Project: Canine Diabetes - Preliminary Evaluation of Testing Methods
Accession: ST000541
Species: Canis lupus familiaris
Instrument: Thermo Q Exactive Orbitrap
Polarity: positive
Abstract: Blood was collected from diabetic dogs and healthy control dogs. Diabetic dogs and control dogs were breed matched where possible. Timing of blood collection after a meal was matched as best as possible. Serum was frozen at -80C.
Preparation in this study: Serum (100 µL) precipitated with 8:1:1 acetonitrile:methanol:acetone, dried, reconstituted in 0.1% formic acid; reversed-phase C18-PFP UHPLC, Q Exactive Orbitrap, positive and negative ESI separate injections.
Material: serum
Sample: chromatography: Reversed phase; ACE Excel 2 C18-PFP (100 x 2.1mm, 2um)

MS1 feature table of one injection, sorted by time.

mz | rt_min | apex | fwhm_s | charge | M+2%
89.5067 | 8.18 | 1.2e6 | 2 | - | -
92.5223 | 8.18 | 5.5e5 | 76 | - | -
248.2214 | 8.19 | 4.0e5 | 2 | 1 | -
267.1196 | 8.19 | 2.6e5 | 2 | 1 | -
626.3231 | 8.20 | 1.8e5 | 3 | 3 | -
89.5067 | 8.20 | 1.2e6 | 2 | - | -
234.0577 | 8.20 | 3.3e5 | 2 | 1 | -
470.2449 | 8.20 | 2.0e5 | 3 | 2 | -
469.9940 | 8.20 | 1.7e5 | 2 | 2 | -
90.5064 | 8.21 | 1.6e5 | 3 | - | -
211.0938 | 8.22 | 2.0e5 | 2 | - | -
188.1277 | 8.23 | 9.8e5 | 2 | 1 | -
156.5649 | 8.23 | 3.3e5 | 2 | 2 | -
156.1016 | 8.23 | 1.2e6 | 2 | 1 | -
170.1172 | 8.23 | 9.3e5 | 2 | 1 | -
168.0728 | 8.23 | 6.7e5 | 2 | 2 | -
79.0178 | 8.23 | 3.9e5 | 2 | - | -
86.0963 | 8.23 | 3.8e5 | 2 | - | -
210.1096 | 8.23 | 3.5e5 | 2 | 1 | -
148.0614 | 8.23 | 2.7e5 | 2 | - | -
269.1353 | 8.23 | 2.3e5 | 2 | 1 | -
196.0941 | 8.23 | 2.0e5 | 2 | - | -
154.5674 | 8.23 | 1.7e5 | 2 | - | -
89.5066 | 8.23 | 1.1e6 | 1 | - | -
263.1383 | 8.24 | 4.8e5 | 2 | 1 | -
88.0757 | 8.26 | 2.3e5 | 66 | - | -
82.0221 | 8.26 | 5.2e5 | 1 | - | -
83.5169 | 8.26 | 2.0e5 | 6 | - | -
334.0159 | 8.27 | 5.9e5 | 4 | 1 | 5
79.0178 | 8.27 | 3.8e5 | 4 | - | -
137.0308 | 8.27 | 3.7e5 | 2 | - | -
157.5440 | 8.27 | 9.5e5 | 2 | 2 | -
134.0598 | 8.27 | 4.2e5 | 4 | - | -
146.0360 | 8.27 | 2.0e5 | 2 | - | -
292.9892 | 8.27 | 1.6e5 | 4 | - | -
132.0442 | 8.27 | 2.3e5 | 4 | 1 | -
133.0519 | 8.28 | 2.5e5 | 4 | 1 | -
252.0860 | 8.29 | 1.7e5 | 2 | - | -
89.5067 | 8.30 | 1.2e6 | 2 | - | -
83.5169 | 8.31 | 2.3e5 | 2 | - | -
204.0875 | 8.32 | 1.1e6 | 2 | 1 | -
236.1639 | 8.32 | 1.7e5 | 2 | 1 | -
204.0658 | 8.32 | 1.6e5 | 2 | - | -
79.0178 | 8.32 | 3.6e5 | 2 | - | -
82.0221 | 8.32 | 6.1e5 | 5 | - | -
192.1014 | 8.32 | 1.8e5 | 2 | - | -
89.5067 | 8.33 | 1.3e6 | 4 | - | -
102.0054 | 8.33 | 2.3e5 | 5 | - | -
231.1222 | 8.33 | 1.6e5 | 2 | - | -
199.9871 | 8.34 | 6.3e5 | 260 | - | -
271.1145 | 8.34 | 3.8e5 | 2 | 1 | -
79.0178 | 8.34 | 3.5e5 | 1 | - | -
90.5068 | 8.34 | 1.8e5 | 18 | - | -
137.1322 | 8.35 | 1.8e5 | 4 | 1 | -
234.1311 | 8.36 | 3.7e5 | 2 | 1 | -
83.5169 | 8.37 | 2.4e5 | 4 | - | -
209.1144 | 8.37 | 3.7e5 | 4 | 1 | -
180.0804 | 8.37 | 3.3e5 | 3 | 1 | -
82.0221 | 8.38 | 5.5e5 | 2 | - | -
150.1275 | 8.38 | 2.3e5 | 3 | 1 | -
169.1219 | 8.39 | 1.7e5 | 7 | - | -
82.0221 | 8.39 | 5.8e5 | 8 | - | -
172.1328 | 8.40 | 8.3e5 | 11 | 1 | -
295.1145 | 8.40 | 3.9e5 | 3 | 1 | -
89.5067 | 8.41 | 1.2e6 | 3 | - | -
205.0967 | 8.41 | 5.1e5 | 3 | 1 | 7
251.1847 | 8.41 | 3.0e5 | 4 | 1 | -
273.1665 | 8.41 | 3.9e5 | 4 | 1 | -
169.0757 | 8.42 | 6.7e5 | 2 | 1 | -
102.0069 | 8.42 | 2.9e5 | 24 | - | -
271.1145 | 8.43 | 3.9e5 | 2 | 1 | -
334.2214 | 8.44 | 2.3e5 | 2 | 1 | -
164.5223 | 8.44 | 2.0e5 | 2 | 2 | -
146.0598 | 8.44 | 4.7e5 | 2 | 1 | -
177.0493 | 8.44 | 4.2e5 | 2 | 2 | -
174.0546 | 8.44 | 4.1e5 | 2 | 1 | -
160.0788 | 8.44 | 2.0e5 | 2 | - | -
164.0736 | 8.45 | 5.2e5 | 2 | 1 | 5
118.0683 | 8.45 | 2.8e5 | 2 | - | -
155.1063 | 8.45 | 1.6e5 | 19 | - | -
130.0497 | 8.45 | 4.7e5 | 2 | - | -
147.0471 | 8.45 | 3.7e5 | 2 | - | -
152.0377 | 8.45 | 3.5e5 | 2 | 2 | -
143.0323 | 8.45 | 2.5e5 | 2 | - | -
83.5169 | 8.45 | 1.9e5 | 2 | - | -
357.2347 | 8.46 | 1.7e5 | 2 | 2 | -
95.0438 | 8.46 | 2.0e5 | 3 | - | -
83.5168 | 8.46 | 2.0e5 | 1 | - | -
89.5067 | 8.48 | 1.2e6 | 5 | - | -
79.0178 | 8.48 | 3.6e5 | 7 | - | -
77.9985 | 8.48 | 1.8e5 | 7 | - | -
79.0178 | 8.49 | 3.4e5 | 3 | - | -
207.1587 | 8.49 | 2.1e5 | 8 | - | -
270.0788 | 8.49 | 3.3e5 | 2 | 1 | -
317.1487 | 8.49 | 2.8e5 | 2 | 1 | -
229.1406 | 8.49 | 2.2e5 | 7 | - | -
83.5169 | 8.49 | 2.2e5 | 3 | - | -
313.0697 | 8.50 | 3.2e5 | 2 | 1 | -
459.2555 | 8.50 | 2.1e5 | 2 | 1 | -
150.0225 | 8.51 | 6.9e5 | 2 | - | -
160.0237 | 8.51 | 5.5e5 | 2 | 1 | -
74.0235 | 8.51 | 1.8e5 | 2 | - | -
254.0443 | 8.51 | 1.6e5 | 2 | - | -
129.0075 | 8.51 | 9.4e5 | 2 | - | -
116.0341 | 8.51 | 8.6e5 | 2 | 1 | -
132.0290 | 8.51 | 8.0e5 | 2 | 1 | -
88.0393 | 8.51 | 6.4e5 | 2 | 1 | -
127.5259 | 8.51 | 6.2e5 | 2 | - | -
197.0076 | 8.51 | 6.0e5 | 2 | 1 | -
256.0784 | 8.51 | 4.1e5 | 2 | 1 | -
170.0338 | 8.51 | 3.8e5 | 2 | 2 | -
213.0177 | 8.51 | 3.4e5 | 2 | - | -
228.9901 | 8.51 | 2.0e5 | 2 | - | -
318.0486 | 8.51 | 1.9e5 | 2 | 1 | -
257.0073 | 8.51 | 1.7e5 | 2 | - | -
141.5318 | 8.52 | 2.1e5 | 2 | - | -
306.1901 | 8.52 | 1.7e5 | 2 | 1 | -
89.5067 | 8.52 | 1.1e6 | 2 | - | -
283.1145 | 8.53 | 3.2e5 | 3 | 1 | -
82.0220 | 8.53 | 5.4e5 | 1 | - | -
79.0178 | 8.53 | 3.3e5 | 2 | - | -
83.5169 | 8.53 | 2.1e5 | 2 | - | -
90.5067 | 8.53 | 1.8e5 | 3 | - | -
95.0438 | 8.55 | 2.1e5 | 6 | - | -
82.0221 | 8.55 | 5.8e5 | 2 | - | -
83.5169 | 8.55 | 2.5e5 | 3 | - | -
148.5533 | 8.55 | 1.7e5 | 2 | - | -
148.0516 | 8.56 | 1.2e6 | 2 | - | -
157.0857 | 8.56 | 4.3e5 | 2 | 1 | -
175.0961 | 8.56 | 2.4e5 | 2 | - | -
168.5648 | 8.56 | 1.7e5 | 2 | 2 | -
89.5067 | 8.56 | 1.3e6 | 1 | - | -
79.0178 | 8.57 | 3.6e5 | 1 | - | -
82.0221 | 8.58 | 5.9e5 | 6 | - | -
89.5067 | 8.59 | 1.2e6 | 2 | - | -
295.1144 | 8.59 | 1.5e5 | 2 | - | -
147.0306 | 8.60 | 1.7e5 | 135 | - | -
79.0178 | 8.61 | 3.5e5 | 3 | - | -
154.9899 | 8.62 | 4.7e5 | 274 | - | -
83.5169 | 8.63 | 2.0e5 | 2 | - | -
90.5068 | 8.63 | 2.1e5 | 4 | - | -
363.2367 | 8.64 | 2.6e5 | 2 | 1 | -
83.5168 | 8.64 | 2.3e5 | 1 | - | -
102.0066 | 8.64 | 2.8e5 | 9 | - | -
271.1145 | 8.65 | 4.5e5 | 2 | 1 | -
83.5169 | 8.66 | 2.0e5 | 1 | - | -
157.5439 | 8.66 | 1.6e5 | 2 | 2 | -
194.0807 | 8.66 | 3.9e5 | 2 | 1 | -
77.9985 | 8.67 | 1.6e5 | 3 | - | -
182.1285 | 8.67 | 2.8e5 | 2 | 1 | -
79.0178 | 8.67 | 3.3e5 | 4 | - | -
164.5582 | 8.68 | 2.3e5 | 2 | 2 | -
189.0647 | 8.68 | 1.2e6 | 2 | 1 | 3
139.0516 | 8.68 | 7.6e5 | 2 | - | -
83.5169 | 8.68 | 2.2e5 | 3 | - | -
329.1562 | 8.68 | 2.2e5 | 3 | 1 | -
283.1145 | 8.69 | 2.2e5 | 2 | - | -
89.5067 | 8.70 | 1.2e6 | 1 | - | -
139.0177 | 8.70 | 7.7e5 | 226 | - | -
235.1071 | 8.70 | 2.1e5 | 2 | 2 | -
90.5067 | 8.70 | 1.9e5 | 1 | - | -
221.6086 | 8.71 | 3.0e5 | 2 | 2 | -
363.2367 | 8.71 | 6.7e5 | 3 | 1 | 4
241.1040 | 8.72 | 5.0e5 | 2 | 1 | -
113.0594 | 8.72 | 2.4e5 | 2 | - | -
236.1486 | 8.72 | 1.6e5 | 2 | - | -
89.5066 | 8.72 | 1.2e6 | 2 | - | -
219.1221 | 8.72 | 1.6e5 | 2 | - | -
169.0855 | 8.73 | 2.7e5 | 3 | 1 | -
83.5169 | 8.73 | 2.3e5 | 3 | - | -
82.0221 | 8.75 | 6.2e5 | 2 | - | -
95.0438 | 8.75 | 2.6e5 | 15 | - | -
109.0416 | 8.75 | 2.2e5 | 50 | - | -
90.5067 | 8.75 | 2.0e5 | 3 | - | -
79.0178 | 8.76 | 3.2e5 | 3 | - | -
102.5323 | 8.76 | 6.7e5 | 292 | - | -
89.0597 | 8.76 | 6.2e5 | 1 | - | -
130.5620 | 8.76 | 3.6e5 | 3 | - | -
111.0803 | 8.76 | 1.8e5 | 3 | - | -
208.1902 | 8.77 | 3.8e5 | 3 | - | -
142.1224 | 8.77 | 2.9e5 | 3 | 1 | -
121.5566 | 8.77 | 2.9e5 | 3 | - | -
142.5717 | 8.77 | 2.3e5 | 2 | - | -
90.5066 | 8.77 | 2.3e5 | 1 | - | -
130.0861 | 8.77 | 2.3e5 | 3 | - | -
247.0845 | 8.77 | 1.7e5 | 3 | - | -
77.9985 | 8.77 | 1.5e5 | 1 | - | -
164.5517 | 8.77 | 2.7e5 | 2 | 2 | -
166.0860 | 8.77 | 1.8e5 | 2 | - | -
144.0385 | 8.77 | 2.2e5 | 5 | - | -
316.2109 | 8.77 | 2.2e5 | 2 | 1 | -
194.1746 | 8.77 | 2.1e5 | 3 | - | -
168.0158 | 8.78 | 3.3e5 | 218 | - | -
79.0178 | 8.78 | 3.3e5 | 2 | - | -
83.5169 | 8.78 | 2.1e5 | 2 | - | -
282.0100 | 8.78 | 1.7e5 | 3 | - | -
102.0066 | 8.80 | 3.0e5 | 17 | - | -
79.0178 | 8.81 | 3.1e5 | 4 | - | -
83.5169 | 8.82 | 2.5e5 | 3 | - | -
329.1562 | 8.83 | 3.2e5 | 2 | 1 | -
313.1613 | 8.83 | 1.7e5 | 3 | 1 | -
183.1011 | 8.83 | 1.6e5 | 3 | 1 | -
228.1125 | 8.83 | 2.3e5 | 2 | 1 | -
102.0054 | 8.84 | 2.5e5 | 4 | - | -
174.0488 | 8.85 | 2.2e5 | 2 | 2 | -
82.0221 | 8.85 | 6.3e5 | 4 | - | -
227.0908 | 8.85 | 2.3e5 | 2 | 1 | -
184.1328 | 8.86 | 1.8e5 | 2 | 1 | -
251.1248 | 8.86 | 1.6e5 | 5 | 1 | -
89.5067 | 8.86 | 1.3e6 | 3 | - | -
202.1433 | 8.86 | 2.2e5 | 2 | 1 | -
177.0492 | 8.87 | 4.5e5 | 2 | 2 | -
156.5362 | 8.87 | 3.2e5 | 2 | 2 | -
179.0633 | 8.87 | 2.8e5 | 3 | 1 | -
130.0649 | 8.87 | 2.3e5 | 2 | - | -
82.0221 | 8.87 | 6.0e5 | 2 | - | -
79.0178 | 8.87 | 3.0e5 | 2 | - | -
245.1377 | 8.88 | 2.9e5 | 2 | 1 | -
283.0069 | 8.88 | 2.6e5 | 2 | 1 | 95
376.1415 | 8.88 | 1.7e5 | 2 | 1 | -
238.1066 | 8.89 | 2.1e5 | 2 | - | -
83.5168 | 8.89 | 2.1e5 | 3 | - | -
73.5316 | 8.89 | 1.5e5 | 3 | - | -
89.5067 | 8.91 | 1.2e6 | 2 | - | -
217.1065 | 8.91 | 5.2e5 | 3 | 1 | -
95.0443 | 8.92 | 2.3e5 | 2 | - | -
234.1329 | 8.92 | 1.6e5 | 3 | 1 | -
271.1145 | 8.92 | 4.6e5 | 2 | 1 | -
83.5168 | 8.92 | 2.1e5 | 3 | - | -
77.9985 | 8.92 | 1.6e5 | 8 | - | -
363.2366 | 8.92 | 1.9e5 | 2 | 1 | -
263.1482 | 8.94 | 2.3e5 | 2 | 1 | -
253.1767 | 8.94 | 2.1e5 | 2 | 1 | -
82.0221 | 8.94 | 6.0e5 | 3 | - | -
285.1302 | 8.94 | 4.2e5 | 2 | 1 | -
280.1747 | 8.94 | 3.1e5 | 2 | 1 | -
309.2263 | 8.95 | 2.9e5 | 4 | 1 | -
331.2082 | 8.95 | 2.7e5 | 4 | 1 | -
90.5068 | 8.95 | 2.2e5 | 17 | - | -
365.1197 | 8.95 | 1.8e5 | 2 | 1 | -
89.5067 | 8.95 | 1.3e6 | 3 | - | -
129.1272 | 8.96 | 2.4e5 | 4 | 1 | -
79.0178 | 8.96 | 2.8e5 | 6 | - | -
102.0081 | 8.96 | 2.6e5 | 2 | - | -
153.0543 | 8.97 | 4.4e5 | 3 | 1 | 3
260.1850 | 8.97 | 1.6e5 | 2 | 1 | -
82.0221 | 8.97 | 6.4e5 | 2 | - | -
83.5169 | 8.98 | 2.4e5 | 2 | - | -
95.0443 | 8.98 | 2.3e5 | 1 | - | -
82.0221 | 8.99 | 6.2e5 | 2 | - | -
363.2367 | 9.00 | 2.4e5 | 4 | 1 | -
221.6087 | 9.01 | 3.5e5 | 2 | 2 | -
229.1406 | 9.02 | 3.3e5 | 3 | - | -
207.1587 | 9.02 | 6.0e5 | 2 | 1 | -
79.0178 | 9.02 | 3.1e5 | 2 | - | -
224.1850 | 9.02 | 3.0e5 | 2 | 1 | -
99.0138 | 9.03 | 3.2e5 | 35 | - | -
186.0184 | 9.03 | 1.8e5 | 140 | - | -
82.5371 | 9.03 | 4.2e5 | 2 | - | -
95.0438 | 9.03 | 2.5e5 | 5 | - | -
79.0178 | 9.04 | 2.9e5 | 1 | - | -
329.1562 | 9.04 | 2.6e5 | 3 | 1 | -
83.5169 | 9.04 | 2.4e5 | 3 | - | -
345.2263 | 9.05 | 3.1e5 | 2 | 1 | -
99.0553 | 9.05 | 2.0e5 | 59 | - | -
380.2634 | 9.05 | 1.8e5 | 2 | 1 | -
133.0884 | 9.06 | 2.2e5 | 3 | - | -
90.5067 | 9.06 | 2.1e5 | 2 | - | -
102.0073 | 9.06 | 2.9e5 | 5 | - | -
202.1222 | 9.07 | 1.0e6 | 3 | 1 | -
79.0178 | 9.07 | 3.0e5 | 1 | - | -
83.5169 | 9.07 | 2.1e5 | 2 | - | -
89.5066 | 9.08 | 1.3e6 | 1 | - | -
79.0178 | 9.09 | 2.9e5 | 2 | - | -
363.2363 | 9.09 | 1.6e5 | 2 | 1 | -
90.5067 | 9.10 | 2.0e5 | 2 | - | -
89.5067 | 9.11 | 1.3e6 | 1 | - | -
89.5066 | 9.12 | 1.3e6 | 2 | - | -
185.0230 | 9.13 | 3.7e5 | 168 | - | -
79.0178 | 9.13 | 3.0e5 | 4 | - | -
82.5371 | 9.14 | 4.0e5 | 6 | - | -
329.1563 | 9.14 | 2.0e5 | 3 | 1 | -
82.0221 | 9.14 | 6.7e5 | 6 | - | -
90.5068 | 9.14 | 2.2e5 | 3 | - | -
233.0914 | 9.15 | 3.9e5 | 2 | 1 | -
83.5169 | 9.15 | 2.5e5 | 5 | - | -
143.0700 | 9.16 | 2.5e5 | 2 | - | -
189.0752 | 9.16 | 2.0e5 | 2 | 1 | -
82.5371 | 9.16 | 3.6e5 | 2 | - | -
352.1957 | 9.16 | 2.4e5 | 2 | 1 | -
207.5747 | 9.16 | 1.6e5 | 2 | 2 | -
90.5067 | 9.17 | 2.1e5 | 1 | - | -
166.0496 | 9.17 | 1.8e5 | 2 | - | -
83.5168 | 9.18 | 2.4e5 | 2 | - | -
177.1270 | 9.18 | 2.4e5 | 3 | 1 | -
516.2983 | 9.18 | 2.1e5 | 2 | 1 | -
199.1303 | 9.18 | 2.0e5 | 3 | - | -
167.0699 | 9.18 | 2.4e5 | 2 | 1 | -
208.1303 | 9.19 | 2.3e5 | 13 | - | -
184.0571 | 9.19 | 2.0e5 | 2 | 2 | -
89.5066 | 9.20 | 1.3e6 | 2 | - | -
202.1433 | 9.20 | 2.1e5 | 2 | 1 | -
73.5316 | 9.20 | 1.6e5 | 2 | - | -
83.5168 | 9.20 | 2.2e5 | 2 | - | -
171.1011 | 9.22 | 6.9e5 | 2 | 1 | -
175.5726 | 9.22 | 4.3e5 | 2 | 2 | -
189.1117 | 9.22 | 4.4e5 | 2 | 1 | -
79.0178 | 9.22 | 2.9e5 | 2 | - | -
83.5168 | 9.22 | 2.3e5 | 4 | - | -
268.0849 | 9.22 | 1.9e5 | 2 | - | -
186.1485 | 9.22 | 1.8e5 | 11 | 1 | -
163.5439 | 9.23 | 8.4e5 | 2 | 2 | -
188.0614 | 9.24 | 2.2e5 | 2 | 2 | -
152.0359 | 9.24 | 1.6e5 | 2 | - | -
79.0178 | 9.24 | 2.4e5 | 2 | - | -
242.0475 | 9.24 | 1.6e5 | 4 | - | -
82.0221 | 9.27 | 6.1e5 | 3 | - | -
95.0437 | 9.27 | 2.6e5 | 2 | - | -
99.0138 | 9.27 | 2.4e5 | 2 | - | -
79.0178 | 9.28 | 2.6e5 | 2 | - | -
279.1196 | 9.29 | 2.7e5 | 4 | 1 | -
89.5066 | 9.29 | 1.3e6 | 1 | - | -
95.0437 | 9.29 | 2.4e5 | 1 | - | -
222.1117 | 9.29 | 1.6e5 | 2 | 1 | -
90.5068 | 9.30 | 2.3e5 | 11 | - | -
83.5168 | 9.31 | 2.2e5 | 3 | - | -
183.0777 | 9.31 | 1.2e6 | 2 | 1 | -
82.5371 | 9.32 | 3.9e5 | 9 | - | -
79.0178 | 9.32 | 2.7e5 | 2 | - | -
95.0438 | 9.33 | 3.4e5 | 3 | - | -
83.5168 | 9.33 | 2.1e5 | 1 | - | -
84.0637 | 9.34 | 2.8e5 | 2 | - | -
73.5316 | 9.34 | 1.6e5 | 2 | - | -
101.0599 | 9.34 | 1.3e6 | 3 | - | -
131.1065 | 9.34 | 5.2e5 | 4 | - | -
102.0062 | 9.34 | 3.1e5 | 5 | - | -
156.0672 | 9.34 | 2.5e5 | 3 | 2 | -
236.1848 | 9.34 | 2.2e5 | 3 | 1 | -
73.0647 | 9.34 | 2.2e5 | 3 | - | -
208.1538 | 9.35 | 8.5e5 | 3 | 1 | -
178.0895 | 9.35 | 1.6e5 | 2 | - | -
170.5533 | 9.35 | 7.5e5 | 2 | 2 | -
79.0178 | 9.35 | 2.6e5 | 1 | - | -
130.0497 | 9.35 | 2.0e5 | 2 | - | -
220.1359 | 9.36 | 5.3e5 | 2 | 1 | -
83.5168 | 9.36 | 2.3e5 | 3 | - | -
106.0287 | 9.36 | 1.9e5 | 134 | - | -
111.5367 | 9.36 | 5.1e5 | 207 | - | -
82.5371 | 9.36 | 3.7e5 | 4 | - | -
79.0178 | 9.37 | 2.7e5 | 1 | - | -
79.0178 | 9.38 | 2.3e5 | 1 | - | -
109.0416 | 9.38 | 2.4e5 | 24 | - | -
95.0438 | 9.39 | 2.3e5 | 2 | - | -
251.1611 | 9.39 | 2.3e5 | 2 | 1 | -
251.1248 | 9.39 | 1.8e5 | 2 | 1 | -
83.5169 | 9.40 | 2.3e5 | 5 | - | -
99.0138 | 9.40 | 2.7e5 | 20 | - | -
517.3015 | 9.41 | 2.2e5 | 3 | 1 | -
79.0178 | 9.41 | 2.6e5 | 3 | - | -
516.2982 | 9.42 | 7.0e5 | 3 | - | -
82.5371 | 9.43 | 3.5e5 | 2 | - | -
82.0221 | 9.44 | 6.4e5 | 15 | - | -
92.5223 | 9.44 | 4.6e5 | 26 | - | -
267.1197 | 9.44 | 2.4e5 | 3 | 1 | -
216.1589 | 9.45 | 4.6e5 | 2 | 1 | -
198.1484 | 9.45 | 2.8e5 | 2 | 1 | -
95.0438 | 9.45 | 2.6e5 | 2 | - | -
82.5371 | 9.45 | 3.8e5 | 3 | - | -
79.0178 | 9.45 | 2.6e5 | 2 | - | -
345.2262 | 9.46 | 4.3e5 | 2 | 1 | -
389.2499 | 9.46 | 1.6e5 | 4 | 1 | -
384.2946 | 9.46 | 1.8e5 | 5 | 1 | -
212.6034 | 9.46 | 1.8e5 | 4 | - | -
83.5168 | 9.47 | 2.0e5 | 2 | - | -
239.1247 | 9.47 | 2.6e5 | 5 | 1 | -
327.2157 | 9.49 | 2.5e5 | 3 | 1 | -
79.0178 | 9.49 | 2.4e5 | 2 | - | -
374.2528 | 9.49 | 1.6e5 | 2 | 1 | -
79.0178 | 9.50 | 2.5e5 | 3 | - | -
83.5168 | 9.51 | 2.1e5 | 6 | - | -
141.0907 | 9.51 | 1.9e5 | 14 | - | -
77.9985 | 9.52 | 1.6e5 | 5 | - | -
218.2110 | 9.54 | 3.3e5 | 2 | 1 | -
194.0807 | 9.54 | 2.9e5 | 2 | 1 | -
220.1691 | 9.55 | 1.8e5 | 2 | 1 | -
90.5068 | 9.57 | 2.8e5 | 13 | - | -
200.0701 | 9.58 | 7.5e5 | 2 | 1 | -
82.5371 | 9.58 | 4.2e5 | 9 | - | -
214.0856 | 9.58 | 4.5e5 | 2 | 1 | -
82.0221 | 9.59 | 6.3e5 | 4 | - | -
102.0066 | 9.59 | 3.2e5 | 3 | - | -
95.0438 | 9.59 | 2.6e5 | 5 | - | -
79.0178 | 9.59 | 2.4e5 | 3 | - | -
79.0178 | 9.60 | 2.4e5 | 2 | - | -
99.0137 | 9.63 | 2.5e5 | 2 | - | -
83.5169 | 9.63 | 2.2e5 | 5 | - | -
345.2264 | 9.63 | 1.9e5 | 2 | 1 | -
90.5067 | 9.63 | 2.7e5 | 3 | - | -
79.0178 | 9.64 | 2.6e5 | 3 | - | -
82.5371 | 9.64 | 3.6e5 | 2 | - | -
